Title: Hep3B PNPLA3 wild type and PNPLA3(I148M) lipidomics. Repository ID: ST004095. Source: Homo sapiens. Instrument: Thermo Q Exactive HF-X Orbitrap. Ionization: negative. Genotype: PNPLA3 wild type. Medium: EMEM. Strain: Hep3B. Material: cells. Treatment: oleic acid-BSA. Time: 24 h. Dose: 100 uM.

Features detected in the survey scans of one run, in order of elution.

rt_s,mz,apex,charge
226,514.8928,3.9e4,-
227,303.2328,1.9e5,1
228,368.9613,6.1e4,-
229,271.0159,1.9e5,-
229,443.2623,6.5e4,1
229,375.2753,6.3e4,1
234,694.4302,9.5e4,1
234,242.9944,4.9e4,-
235,299.9188,7.1e4,-
237,509.3437,3.1e5,-
237,720.4459,1.4e5,-
237,834.2945,4.7e4,-
238,698.3196,7.6e4,-
238,1091.7242,6.4e4,-
238,344.9789,5.2e4,-
238,568.1051,5.0e4,2
238,840.3111,4.8e4,-
239,636.3492,3.2e5,1
239,704.3372,8.1e4,1
239,902.2820,4.4e4,-
240,510.3466,7.1e4,-
240,721.4492,5.9e4,-
240,513.2851,5.1e4,-
240,214.4469,7.4e4,-
240,1003.6733,5.8e4,-
240,772.3236,5.7e4,-
241,212.9787,3.7e5,-
241,391.2621,9.5e4,-
241,455.2820,8.8e4,-
241,329.2484,7.9e4,-
241,568.1167,5.5e4,-
241,280.9828,4.2e4,-
241,572.3321,4.2e4,-
242,293.1758,1.5e5,1
242,429.2825,1.3e5,1
242,719.5640,1.0e5,-
242,745.6101,6.7e4,-
242,313.2383,6.4e4,-
242,262.0746,5.9e4,-
242,231.9853,4.8e4,-
242,610.2675,4.8e4,-
242,221.1543,4.5e4,-
242,285.2434,4.0e4,-
242,616.2846,4.0e4,-
243,548.2967,1.6e5,1
243,279.2327,1.2e5,-
243,473.2822,8.7e4,-
243,264.9342,6.9e4,-
243,207.0882,6.4e4,-
243,500.2070,5.3e4,-
243,229.1441,3.9e4,-
244,384.9351,1.8e5,-
244,632.3932,6.8e4,-
244,283.2643,5.4e4,-
245,407.1684,4.4e4,-
246,348.9539,4.7e4,-
247,534.3564,4.8e4,-
250,210.9687,5.1e4,-
251,614.4633,4.4e4,-
260,828.4057,5.2e4,1
272,582.3777,6.0e4,1
283,552.3672,6.2e4,-
287,464.3144,2.1e5,1
292,228.9054,6.4e4,-
294,554.3826,6.1e4,1
296,299.2591,5.7e4,1
296,466.3302,4.0e4,1
297,582.3776,1.2e5,1
300,494.3254,4.7e4,1
300,219.8782,3.9e4,-
304,222.8778,4.6e4,-
310,635.4164,6.8e4,1
315,355.1581,8.4e4,1
315,400.1557,4.3e4,-
318,255.2327,1.3e5,-
318,407.1684,5.0e4,-
319,239.0921,6.6e4,-
319,556.8804,4.1e4,-
320,492.8995,6.7e4,-
321,829.5924,8.1e4,-
322,368.9613,1.0e5,-
322,344.9789,6.5e4,-
322,274.9766,4.5e4,-
322,311.2227,4.3e4,-
322,536.8837,4.3e4,-
323,481.3321,2.0e5,1
323,473.2822,2.0e5,1
323,300.9746,1.1e5,-
323,207.0882,8.9e4,-
323,210.8835,7.6e4,-
323,862.5942,6.4e4,-
323,312.1720,6.3e4,-
323,294.1793,5.4e4,-
323,723.6259,4.8e4,-
323,248.8864,4.6e4,-
323,779.5309,4.5e4,-
324,271.0159,3.2e5,-
324,839.6181,1.8e5,1
324,588.8972,7.8e4,-
324,236.1051,7.5e4,-
